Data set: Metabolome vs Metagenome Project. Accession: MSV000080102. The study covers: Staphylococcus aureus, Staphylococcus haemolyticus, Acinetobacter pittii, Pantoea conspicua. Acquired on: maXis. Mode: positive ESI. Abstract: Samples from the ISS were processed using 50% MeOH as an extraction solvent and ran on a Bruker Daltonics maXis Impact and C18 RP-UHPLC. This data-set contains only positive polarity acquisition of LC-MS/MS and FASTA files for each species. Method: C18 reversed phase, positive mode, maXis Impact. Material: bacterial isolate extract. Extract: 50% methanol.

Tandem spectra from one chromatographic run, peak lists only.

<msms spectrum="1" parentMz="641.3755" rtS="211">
<mass>183.147 211.141 212.144 243.129 324.223 325.229 437.302 453.265 528.292 641.375</mass>
<rel>67 100 12 20 46 14 15 14 22 47</rel>
</msms>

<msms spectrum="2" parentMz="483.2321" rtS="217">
<mass>155.109 160.033 167.074 169.125 183.104 253.127 283.090 296.180 379.211 462.242</mass>
<rel>25 16 17 32 100 17 25 22 19 24</rel>
</msms>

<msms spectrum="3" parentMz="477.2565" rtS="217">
<mass>84.073 86.091 116.064 120.074 129.095 171.102 173.120 199.169 217.124 245.116</mass>
<rel>30 52 28 68 100 25 31 39 30 26</rel>
</msms>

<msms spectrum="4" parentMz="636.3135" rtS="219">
<mass>86.092 120.073 129.096 215.128 226.145 243.123 287.129 339.221 416.162 486.265</mass>
<rel>46 39 100 35 49 44 31 33 27 40</rel>
</msms>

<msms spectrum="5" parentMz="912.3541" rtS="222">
<mass>136.074 223.102 233.123 251.099 261.118 279.089 418.142 489.220 501.185 809.343</mass>
<rel>68 66 38 74 100 57 41 58 38 56</rel>
</msms>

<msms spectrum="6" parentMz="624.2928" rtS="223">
<mass>120.078 129.099 235.102 243.130 263.096 393.961 477.978 539.993 558.001 622.014</mass>
<rel>13 8 7 5 10 4 4 14 5 100</rel>
</msms>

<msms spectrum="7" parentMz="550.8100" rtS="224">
<mass>86.093 120.077 129.100 172.110 199.176 217.132 228.165 245.125 270.101 288.112</mass>
<rel>17 21 40 47 21 100 22 57 28 21</rel>
</msms>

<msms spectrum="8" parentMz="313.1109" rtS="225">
<mass>103.048 110.068 120.075 121.079 124.081 127.034 140.064 141.998 186.020 209.070</mass>
<rel>28 13 100 20 15 28 13 16 17 69</rel>
</msms>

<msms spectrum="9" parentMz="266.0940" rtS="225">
<mass>83.044 121.045 150.031 150.998 167.039 180.024 180.104 183.013 188.089 219.048</mass>
<rel>26 100 17 22 24 32 17 47 24 19</rel>
</msms>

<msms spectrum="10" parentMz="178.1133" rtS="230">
<mass>77.034 79.052 94.076 103.048 105.064 106.066 120.076 128.022 132.042 136.100</mass>
<rel>11 6 5 34 100 5 7 5 6 5</rel>
</msms>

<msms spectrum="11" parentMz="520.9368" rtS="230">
<mass>86.092 104.046 129.095 141.057 172.106 199.170 217.125 218.128 245.117 270.093</mass>
<rel>24 24 60 18 49 33 100 23 35 20</rel>
</msms>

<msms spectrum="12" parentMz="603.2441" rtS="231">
<mass>120.077 129.099 159.087 209.073 213.066 227.083 313.117 314.121 315.123 373.177</mass>
<rel>4 4 6 9 5 11 100 15 5 4</rel>
</msms>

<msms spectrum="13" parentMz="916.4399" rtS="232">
<mass>129.093 173.118 201.113 243.119 314.189 343.142 361.150 443.221 556.298 916.442</mass>
<rel>30 39 72 53 45 25 27 100 31 60</rel>
</msms>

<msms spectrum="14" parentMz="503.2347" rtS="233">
<mass>84.074 86.092 104.046 110.064 120.073 129.095 243.122 296.137 333.043 365.163</mass>
<rel>44 32 21 27 46 100 35 23 40 26</rel>
</msms>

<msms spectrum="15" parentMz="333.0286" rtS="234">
<mass>108.030 120.065 157.061 173.047 177.031 197.033 289.074 330.053 331.170 333.028</mass>
<rel>11 19 11 12 11 9 10 15 22 100</rel>
</msms>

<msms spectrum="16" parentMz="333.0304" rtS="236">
<mass>108.030 110.058 120.067 126.995 144.017 176.001 177.032 216.105 331.173 333.029</mass>
<rel>15 13 22 14 13 14 15 14 17 100</rel>
</msms>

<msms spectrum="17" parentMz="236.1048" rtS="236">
<mass>93.061 103.043 107.038 120.069 121.071 131.037 166.072</mass>
<rel>3 19 2 100 10 3 4</rel>
</msms>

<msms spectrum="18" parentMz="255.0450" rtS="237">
<mass>91.046 137.012 152.049 153.057 171.067 181.050 199.059 227.052 237.036 255.045</mass>
<rel>9 25 8 11 7 26 50 26 11 100</rel>
</msms>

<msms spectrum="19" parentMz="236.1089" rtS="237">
<mass>77.033 103.045 104.046 120.070 121.074 131.039 166.073</mass>
<rel>3 18 4 100 14 3 2</rel>
</msms>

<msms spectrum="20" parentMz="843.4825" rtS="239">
<mass>183.108 296.188 379.224 380.227 462.257 463.261 561.321 644.359 645.361 743.420</mass>
<rel>74 47 89 29 100 28 31 26 17 18</rel>
</msms>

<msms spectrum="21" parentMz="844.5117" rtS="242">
<mass>183.117 296.203 379.242 380.246 462.281 463.284 561.350 644.389 645.393 743.461</mass>
<rel>70 46 77 18 100 26 23 26 12 16</rel>
</msms>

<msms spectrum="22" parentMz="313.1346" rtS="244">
<mass>108.046 146.062 154.066 156.016 156.083 168.084 188.074 194.102 295.115 296.118</mass>
<rel>18 17 11 12 90 13 13 27 100 17</rel>
</msms>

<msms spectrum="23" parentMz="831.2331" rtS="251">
<mass>119.057 120.080 129.102 136.073 138.051 159.076 187.143 229.119 332.123 831.235</mass>
<rel>21 15 18 22 26 14 26 14 18 100</rel>
</msms>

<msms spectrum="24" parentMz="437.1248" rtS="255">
<mass>102.053 120.082 126.055 138.054 144.077 162.076 337.109 338.112 339.111 437.124</mass>
<rel>3 3 5 13 4 4 100 18 7 82</rel>
</msms>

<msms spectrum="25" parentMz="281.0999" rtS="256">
<mass>110.069 121.070 127.086 144.053 153.102 172.106 186.041 193.943 205.171 281.100</mass>
<rel>19 14 14 18 19 20 14 14 23 100</rel>
</msms>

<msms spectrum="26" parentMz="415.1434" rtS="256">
<mass>138.001 138.055 143.073 144.081 145.083 155.028 156.011 281.079 298.100 299.088</mass>
<rel>4 4 6 100 11 4 6 5 15 5</rel>
</msms>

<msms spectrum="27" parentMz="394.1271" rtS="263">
<mass>120.082 251.101 270.078 274.101 277.105 281.109 286.102 295.103 302.094 309.102</mass>
<rel>79 63 59 100 71 54 54 88 90 67</rel>
</msms>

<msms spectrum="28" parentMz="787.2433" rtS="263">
<mass>98.058 102.054 129.101 143.117 155.115 183.114 199.111 347.105 415.130 787.242</mass>
<rel>7 14 10 9 7 10 7 7 7 100</rel>
</msms>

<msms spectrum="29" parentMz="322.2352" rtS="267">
<mass>101.059 110.074 120.076 127.081 130.068 178.062 228.193 234.114 320.220 322.234</mass>
<rel>10 11 12 9 11 14 11 12 14 100</rel>
</msms>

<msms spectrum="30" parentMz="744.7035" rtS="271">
<mass>155.120 159.095 183.116 184.118 266.155 296.201 322.697 379.241 462.279 463.278</mass>
<rel>21 12 100 12 31 26 16 35 44 13</rel>
</msms>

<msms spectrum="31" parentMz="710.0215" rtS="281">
<mass>110.070 129.101 155.118 159.090 169.132 183.112 184.115 266.148 296.197 462.270</mass>
<rel>19 33 31 21 18 100 17 29 29 37</rel>
</msms>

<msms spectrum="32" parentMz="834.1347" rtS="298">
<mass>101.068 104.049 129.099 132.098 143.077 168.062 191.083 215.130 219.076 287.128</mass>
<rel>99 57 100 50 61 58 53 54 63 55</rel>
</msms>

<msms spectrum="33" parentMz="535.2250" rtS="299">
<mass>87.042 105.051 129.099 155.067 156.069 173.076 183.109 191.087 241.100 259.109</mass>
<rel>23 12 8 100 10 36 8 14 21 20</rel>
</msms>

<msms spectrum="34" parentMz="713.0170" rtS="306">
<mass>155.118 159.092 167.082 183.113 266.150 296.197 322.691 379.234 462.270 463.273</mass>
<rel>21 24 17 100 22 31 16 31 50 14</rel>
</msms>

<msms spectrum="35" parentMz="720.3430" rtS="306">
<mass>155.118 167.081 183.113 184.115 232.141 266.150 296.196 379.233 462.270 463.272</mass>
<rel>27 20 100 13 12 25 31 31 55 22</rel>
</msms>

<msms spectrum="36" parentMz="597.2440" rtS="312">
<mass>98.983 155.011 173.021 211.036 229.048 234.979 271.228 272.230 291.003 407.220</mass>
<rel>5 24 3 3 6 5 100 18 2 3</rel>
</msms>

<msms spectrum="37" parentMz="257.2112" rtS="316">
<mass>118.921 136.931 154.942 172.951 174.946 190.962 192.957 210.967 228.979 246.990</mass>
<rel>22 100 87 53 12 17 21 24 20 7</rel>
</msms>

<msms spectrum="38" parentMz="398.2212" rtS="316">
<mass>95.082 98.981 109.098 155.007 183.169 201.180 226.211 257.205 258.208</mass>
<rel>5 3 7 5 2 3 18 100 14</rel>
</msms>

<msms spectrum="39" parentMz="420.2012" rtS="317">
<mass>120.963 194.998 201.180 257.204 258.211 297.196 359.150 377.160 378.164 420.199</mass>
<rel>10 16 6 51 11 8 19 100 20 7</rel>
</msms>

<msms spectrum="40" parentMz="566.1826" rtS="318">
<mass>98.972 154.992 173.001 234.950 271.196 272.198 290.969 308.977 326.986 487.128</mass>
<rel>3 14 5 13 100 21 11 7 2 3</rel>
</msms>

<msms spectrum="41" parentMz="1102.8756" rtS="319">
<mass>86.086 169.117 197.107 255.069 280.133 368.138 369.141 451.167 534.194 1102.869</mass>
<rel>14 13 14 100 45 73 13 35 27 27</rel>
</msms>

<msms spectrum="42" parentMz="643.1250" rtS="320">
<mass>195.023 281.043 299.048 367.061 385.068 453.081 471.086 539.099 557.106 643.126</mass>
<rel>13 37 13 33 21 18 13 12 10 100</rel>
</msms>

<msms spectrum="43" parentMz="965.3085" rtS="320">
<mass>129.028 203.138 271.169 331.033 423.275 445.043 491.138 507.029 508.029 965.309</mass>
<rel>2 2 3 2 3 2 2 11 2 100</rel>
</msms>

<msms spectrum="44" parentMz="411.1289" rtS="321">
<mass>95.065 98.964 109.078 127.059 154.978 183.137 201.144 257.158 258.162 269.156</mass>
<rel>11 52 18 9 92 11 14 100 20 14</rel>
</msms>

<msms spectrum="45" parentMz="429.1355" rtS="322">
<mass>95.066 98.963 109.078 154.978 172.985 183.136 201.145 257.158 258.161</mass>
<rel>3 9 5 11 5 7 3 100 15</rel>
</msms>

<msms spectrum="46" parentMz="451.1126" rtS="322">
<mass>109.078 176.956 183.136 194.963 257.158 258.160 268.982 359.084 377.092 451.113</mass>
<rel>9 55 9 83 100 15 27 14 11 42</rel>
</msms>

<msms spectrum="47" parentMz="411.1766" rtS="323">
<mass>97.090 98.975 136.985 138.041 154.995 183.157 257.187 258.189 269.198 270.220</mass>
<rel>9 39 13 20 94 15 100 25 10 21</rel>
</msms>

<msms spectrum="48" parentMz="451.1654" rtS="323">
<mass>120.954 176.977 194.985 257.186 258.192 269.016 359.130 377.132 433.155 451.165</mass>
<rel>8 48 89 100 21 12 24 12 9 50</rel>
</msms>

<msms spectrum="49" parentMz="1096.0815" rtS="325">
<mass>120.082 173.129 186.077 191.104 201.123 243.135 271.227 382.193 443.250 647.331</mass>
<rel>33 54 100 76 81 35 36 35 33 45</rel>
</msms>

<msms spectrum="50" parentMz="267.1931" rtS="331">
<mass>118.921 136.931 154.942 172.952 174.945 188.929 190.963 192.957 210.969 228.979</mass>
<rel>27 100 56 34 11 6 16 21 16 9</rel>
</msms>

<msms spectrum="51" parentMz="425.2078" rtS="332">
<mass>98.979 109.095 123.110 135.108 155.002 252.218 271.212 272.216 283.211 284.215</mass>
<rel>27 12 8 7 64 20 78 17 100 24</rel>
</msms>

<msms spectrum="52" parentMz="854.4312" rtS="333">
<mass>155.002 216.052 240.219 271.213 272.216 351.174 394.213 395.216 412.223 413.227</mass>
<rel>2 4 5 100 16 10 20 4 63 11</rel>
</msms>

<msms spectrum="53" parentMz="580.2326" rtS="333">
<mass>155.002 173.011 198.042 234.964 271.210 285.227 286.229 290.987 299.243 308.996</mass>
<rel>15 5 4 13 7 100 21 12 6 7</rel>
</msms>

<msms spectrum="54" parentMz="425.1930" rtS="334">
<mass>98.975 109.090 123.108 154.997 215.180 271.203 272.205 283.204 284.206 292.944</mass>
<rel>29 6 7 94 7 100 14 37 7 9</rel>
</msms>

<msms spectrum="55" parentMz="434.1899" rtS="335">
<mass>120.955 176.977 194.987 271.203 272.207 311.190 373.142 391.152 392.155 393.155</mass>
<rel>9 4 21 65 14 8 17 100 22 5</rel>
</msms>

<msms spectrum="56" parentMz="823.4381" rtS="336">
<mass>216.052 240.218 271.212 272.215 273.218 351.173 394.212 395.217 412.222 413.225</mass>
<rel>4 5 100 11 3 10 23 6 55 14</rel>
</msms>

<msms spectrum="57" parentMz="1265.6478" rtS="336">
<mass>271.212 272.215 351.172 394.212 395.214 412.223 413.226 414.228 823.432</mass>
<rel>34 7 3 22 5 100 27 4 3</rel>
</msms>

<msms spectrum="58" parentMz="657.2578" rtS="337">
<mass>195.059 281.093 295.109 313.118 367.128 381.142 399.154 485.186 553.212 657.258</mass>
<rel>13 23 13 15 27 15 19 14 12 100</rel>
</msms>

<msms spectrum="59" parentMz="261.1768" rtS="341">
<mass>118.919 136.927 154.938 172.949 190.960 192.952 210.962 228.974 229.972 246.984</mass>
<rel>19 100 63 38 16 13 17 28 9 22</rel>
</msms>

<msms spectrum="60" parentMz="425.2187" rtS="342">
<mass>85.099 98.982 109.096 128.067 155.006 173.088 257.202 271.220 272.222 283.219</mass>
<rel>10 31 16 70 51 80 10 100 21 14</rel>
</msms>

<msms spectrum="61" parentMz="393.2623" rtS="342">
<mass>150.086 151.082 176.068 193.090 194.074 195.077 211.101 212.101 293.120 393.262</mass>
<rel>3 1 1 2 15 1 5 1 1 100</rel>
</msms>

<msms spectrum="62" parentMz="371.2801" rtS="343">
<mass>112.072 113.076 126.088 129.099 130.083 154.083 172.093 189.119 190.121 312.245</mass>
<rel>100 6 9 8 14 4 23 37 3 3</rel>
</msms>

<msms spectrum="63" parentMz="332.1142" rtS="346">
<mass>136.930 136.999 154.940 183.005 216.898 234.908 252.918 270.928 290.934 308.943</mass>
<rel>100 41 76 41 79 66 74 37 70 85</rel>
</msms>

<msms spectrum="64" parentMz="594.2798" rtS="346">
<mass>98.983 155.011 173.021 234.978 291.002 299.258 300.261 301.264 309.014 327.023</mass>
<rel>3 10 3 10 8 100 19 3 6 3</rel>
</msms>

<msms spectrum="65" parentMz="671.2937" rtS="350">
<mass>281.101 285.246 295.118 313.127 381.154 395.167 399.164 467.191 567.242 671.293</mass>
<rel>13 11 24 13 24 9 18 17 12 100</rel>
</msms>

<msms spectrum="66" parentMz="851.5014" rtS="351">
<mass>216.060 254.244 285.238 286.241 365.201 408.244 409.247 426.255 427.257 437.186</mass>
<rel>5 9 100 18 9 25 6 72 18 5</rel>
</msms>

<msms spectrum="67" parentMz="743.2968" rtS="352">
<mass>281.095 295.111 367.130 381.146 453.165 467.180 485.190 553.216 639.251 743.297</mass>
<rel>15 11 9 15 7 15 7 10 7 100</rel>
</msms>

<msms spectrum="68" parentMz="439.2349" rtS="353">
<mass>95.082 98.981 109.098 155.007 271.219 285.235 286.237 297.234 298.240 437.181</mass>
<rel>9 25 7 61 15 100 19 17 8 19</rel>
</msms>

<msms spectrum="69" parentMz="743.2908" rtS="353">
<mass>281.093 295.108 367.127 381.142 399.151 453.162 467.177 553.213 639.247 743.290</mass>
<rel>19 11 16 16 9 9 13 11 9 100</rel>
</msms>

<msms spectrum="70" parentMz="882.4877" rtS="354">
<mass>216.058 254.241 285.236 286.239 287.241 365.199 408.240 409.242 426.251 427.254</mass>
<rel>7 8 100 21 3 12 24 6 73 15</rel>
</msms>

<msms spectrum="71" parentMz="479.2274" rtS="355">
<mass>176.989 194.999 269.034 285.236 286.239 387.180 405.191 461.213 477.319 479.226</mass>
<rel>46 100 14 98 15 11 12 10 8 59</rel>
</msms>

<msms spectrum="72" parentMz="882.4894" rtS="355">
<mass>155.007 216.059 254.243 285.236 286.238 365.200 408.241 409.244 426.251 427.254</mass>
<rel>4 5 8 100 21 9 24 6 62 14</rel>
</msms>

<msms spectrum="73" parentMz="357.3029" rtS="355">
<mass>109.099 115.083 116.067 133.094 242.241 321.282 339.288 340.275 341.280 357.301</mass>
<rel>9 100 61 10 6 8 9 47 11 9</rel>
</msms>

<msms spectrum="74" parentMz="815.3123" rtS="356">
<mass>281.094 357.302 367.128 385.138 453.163 471.173 539.198 557.207 625.231 815.311</mass>
<rel>15 6 17 7 19 9 12 7 7 100</rel>
</msms>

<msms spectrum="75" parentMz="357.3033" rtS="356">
<mass>95.082 97.073 115.083 116.068 133.095 242.244 338.259 340.276 341.280 357.304</mass>
<rel>15 7 100 66 10 8 9 47 9 10</rel>
</msms>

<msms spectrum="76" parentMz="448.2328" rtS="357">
<mass>120.962 194.999 285.237 286.241 311.250 325.231 387.179 388.187 405.190 406.194</mass>
<rel>12 23 77 15 30 10 13 10 100 21</rel>
</msms>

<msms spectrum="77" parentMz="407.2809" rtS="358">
<mass>136.064 150.087 151.082 176.066 193.091 194.075 195.079 211.101 212.105 407.281</mass>
<rel>1 3 2 1 1 13 1 4 1 100</rel>
</msms>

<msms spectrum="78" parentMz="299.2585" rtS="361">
<mass>95.084 109.102 136.935 154.941 170.914 243.235 280.263 281.266 284.295 299.258</mass>
<rel>49 31 37 27 29 26 72 60 35 100</rel>
</msms>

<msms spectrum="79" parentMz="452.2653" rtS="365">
<mass>95.082 98.981 155.007 237.214 280.255 281.257 299.249 300.252 311.249 312.253</mass>
<rel>6 8 18 5 20 5 23 6 100 23</rel>
</msms>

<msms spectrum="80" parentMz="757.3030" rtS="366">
<mass>209.073 281.092 295.107 367.125 381.142 467.174 481.189 567.227 653.258 757.303</mass>
<rel>10 13 17 9 18 18 10 10 10 100</rel>
</msms>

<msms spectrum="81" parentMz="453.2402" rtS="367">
<mass>95.079 98.978 109.095 155.003 229.120 280.250 299.242 300.246 311.242 312.245</mass>
<rel>13 26 14 72 7 20 100 18 93 22</rel>
</msms>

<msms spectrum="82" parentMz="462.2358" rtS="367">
<mass>120.960 194.993 299.243 300.247 339.234 401.185 419.195 420.198 421.200 462.235</mass>
<rel>6 17 45 7 5 17 100 19 4 8</rel>
</msms>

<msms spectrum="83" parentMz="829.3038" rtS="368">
<mass>281.085 367.116 381.133 385.129 453.148 467.165 539.181 553.195 639.229 829.304</mass>
<rel>10 7 8 7 6 11 5 9 6 100</rel>
</msms>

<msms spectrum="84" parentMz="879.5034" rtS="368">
<mass>216.053 268.250 299.244 300.247 379.205 422.246 423.249 440.256 441.258 442.261</mass>
<rel>5 4 100 17 8 25 5 76 16 3</rel>
</msms>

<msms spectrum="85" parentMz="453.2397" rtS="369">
<mass>95.081 98.979 155.003 173.012 229.118 280.248 299.242 300.247 311.242 312.245</mass>
<rel>16 26 72 9 11 15 100 17 49 12</rel>
</msms>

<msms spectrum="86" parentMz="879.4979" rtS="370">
<mass>216.051 268.248 299.243 300.245 379.204 422.243 423.245 440.253 441.256 442.257</mass>
<rel>5 7 100 19 9 23 4 80 16 2</rel>
</msms>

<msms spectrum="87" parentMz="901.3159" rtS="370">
<mass>281.085 367.115 453.148 462.232 539.179 557.188 625.209 643.223 711.244 901.317</mass>
<rel>8 8 10 11 10 6 7 5 5 100</rel>
</msms>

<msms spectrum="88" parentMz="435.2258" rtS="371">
<mass>98.979 109.092 136.992 154.934 155.001 210.959 229.970 268.246 299.241 308.280</mass>
<rel>18 10 17 11 11 13 10 24 100 18</rel>
</msms>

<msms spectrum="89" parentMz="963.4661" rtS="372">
<mass>176.983 194.993 299.241 401.187 493.228 494.230 495.235</mass>
<rel>4 12 6 3 100 24 4</rel>
</msms>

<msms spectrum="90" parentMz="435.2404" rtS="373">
<mass>114.089 155.006 194.075 211.100 299.249 308.287 309.290 326.259 421.366 433.293</mass>
<rel>5 9 11 8 12 75 6 6 6 100</rel>
</msms>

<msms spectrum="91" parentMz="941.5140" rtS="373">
<mass>155.007 173.017 247.052 299.251 300.255 301.257 379.214 435.239 436.242 453.250</mass>
<rel>4 2 3 100 23 3 3 11 3 6</rel>
</msms>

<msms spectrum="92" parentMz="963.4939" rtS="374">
<mass>176.989 194.998 299.251 493.242 494.244 495.247</mass>
<rel>4 12 7 100 23 5</rel>
</msms>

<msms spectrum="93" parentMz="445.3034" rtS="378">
<mass>128.072 150.089 151.085 193.095 194.079 195.083 211.105 299.263 301.264 445.303</mass>
<rel>2 4 1 2 10 2 3 1 1 100</rel>
</msms>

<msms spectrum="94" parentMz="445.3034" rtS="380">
<mass>140.016 173.097 189.126 193.097 194.077 211.106 271.230 300.255 301.263 445.303</mass>
<rel>6 5 7 5 12 7 7 8 7 100</rel>
</msms>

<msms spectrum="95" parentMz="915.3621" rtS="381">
<mass>299.251 367.126 381.144 453.163 467.179 553.211 639.250 725.286 811.319 915.364</mass>
<rel>4 7 6 5 5 6 4 4 4 100</rel>
</msms>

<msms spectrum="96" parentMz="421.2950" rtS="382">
<mass>112.074 129.101 150.087 151.080 189.118 193.090 194.076 195.077 211.101 421.295</mass>
<rel>3 1 3 3 2 3 12 2 4 100</rel>
</msms>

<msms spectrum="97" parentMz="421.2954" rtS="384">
<mass>112.074 150.085 151.085 172.093 189.119 193.091 194.076 195.081 211.103 421.295</mass>
<rel>3 5 2 1 1 2 13 2 5 100</rel>
</msms>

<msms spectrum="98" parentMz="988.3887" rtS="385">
<mass>120.079 187.104 194.999 453.166 493.244 539.198 557.212 625.231 626.240 988.387</mass>
<rel>18 11 11 15 12 14 10 17 13 100</rel>
</msms>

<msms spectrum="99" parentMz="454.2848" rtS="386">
<mass>95.082 98.982 109.098 155.007 282.274 283.276 285.237 299.253 313.268 314.270</mass>
<rel>4 5 3 6 15 5 8 5 100 24</rel>
</msms>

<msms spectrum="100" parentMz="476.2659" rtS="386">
<mass>120.963 194.999 242.243 299.253 313.268 314.273 415.215 433.223 434.227 476.262</mass>
<rel>21 20 46 11 45 11 13 100 22 11</rel>
</msms>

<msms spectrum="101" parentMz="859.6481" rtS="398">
<mass>435.318 436.322 437.323 447.319 448.321 449.326</mass>
<rel>96 25 3 100 28 4</rel>
</msms>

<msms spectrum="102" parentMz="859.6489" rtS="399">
<mass>435.319 436.322 437.328 447.319 448.321 449.322 451.286</mass>
<rel>83 26 4 100 29 4 3</rel>
</msms>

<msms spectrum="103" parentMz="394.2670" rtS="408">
<mass>113.002 137.146 152.035 153.053 158.013 169.028 170.047 171.053 348.238 394.265</mass>
<rel>4 3 10 3 3 5 20 4 4 100</rel>
</msms>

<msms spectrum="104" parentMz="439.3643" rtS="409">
<mass>112.078 113.081 126.094 129.105 130.089 154.091 172.101 189.129 190.131 380.324</mass>
<rel>100 8 7 9 14 6 28 67 7 7</rel>
</msms>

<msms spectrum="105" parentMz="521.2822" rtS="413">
<mass>111.120 120.964 176.992 195.003 269.039 327.288 328.292 429.235 503.271 521.282</mass>
<rel>6 6 44 100 9 72 14 11 8 74</rel>
</msms>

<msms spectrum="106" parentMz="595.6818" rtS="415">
<mass>121.066 133.084 177.113 247.208 271.227 408.198 451.233 495.252 593.344 595.678</mass>
<rel>6 11 7 6 12 6 15 7 12 100</rel>
</msms>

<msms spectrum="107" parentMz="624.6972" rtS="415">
<mass>299.258 393.969 455.987 475.990 477.989 540.006 558.016 622.028 623.030 624.694</mass>
<rel>8 5 3 4 8 12 7 100 22 16</rel>
</msms>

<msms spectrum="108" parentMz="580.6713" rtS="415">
<mass>89.059 121.064 133.085 177.114 247.206 407.203 451.230 551.318 578.995 580.670</mass>
<rel>12 9 13 10 12 11 8 10 10 100</rel>
</msms>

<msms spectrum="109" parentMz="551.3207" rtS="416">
<mass>89.058 121.065 133.086 177.114 247.204 407.200 451.227 495.254 549.305 551.318</mass>
<rel>13 14 16 10 11 12 17 12 11 100</rel>
</msms>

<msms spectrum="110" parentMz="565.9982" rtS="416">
<mass>121.065 133.089 144.077 166.090 247.208 291.233 407.206 451.228 563.985 565.995</mass>
<rel>7 11 10 8 7 7 11 11 7 100</rel>
</msms>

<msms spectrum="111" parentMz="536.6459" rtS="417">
<mass>121.065 133.087 243.116 247.203 407.202 451.229 463.251 495.249 534.971 536.641</mass>
<rel>9 9 8 9 8 8 8 10 8 100</rel>
</msms>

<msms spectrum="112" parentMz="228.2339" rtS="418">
<mass>66.054 86.067 88.072 102.095 111.117 148.089 159.154 184.203 188.049 228.233</mass>
<rel>9 13 8 8 11 8 10 9 9 100</rel>
</msms>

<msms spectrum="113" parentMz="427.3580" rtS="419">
<mass>112.077 113.079 126.093 129.104 130.088 154.089 172.100 189.126 190.129 368.315</mass>
<rel>100 7 7 10 12 7 32 71 5 4</rel>
</msms>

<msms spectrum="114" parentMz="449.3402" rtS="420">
<mass>123.117 125.071 150.090 181.136 194.082 209.131 210.135 211.107 226.157 449.340</mass>
<rel>2 3 5 4 13 27 3 5 12 100</rel>
</msms>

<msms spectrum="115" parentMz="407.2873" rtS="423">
<mass>112.032 113.002 136.932 152.068 166.061 320.173 336.251 337.250 368.225 407.285</mass>
<rel>9 11 6 9 6 6 21 12 9 100</rel>
</msms>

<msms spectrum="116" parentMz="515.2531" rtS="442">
<mass>264.231 275.200 276.227 291.195 331.226 332.230 333.222 512.320 513.250 515.252</mass>
<rel>3 5 6 2 13 4 4 4 2 100</rel>
</msms>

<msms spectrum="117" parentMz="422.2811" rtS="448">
<mass>123.041 135.079 136.074 147.041 163.110 165.054 182.081 191.104 350.259 422.285</mass>
<rel>17 18 42 18 14 34 15 100 15 33</rel>
</msms>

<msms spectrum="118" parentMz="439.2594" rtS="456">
<mass>159.089 176.080 188.065 191.103 192.108 280.256 299.250 300.258 321.246 439.260</mass>
<rel>6 3 6 34 8 3 9 4 3 100</rel>
</msms>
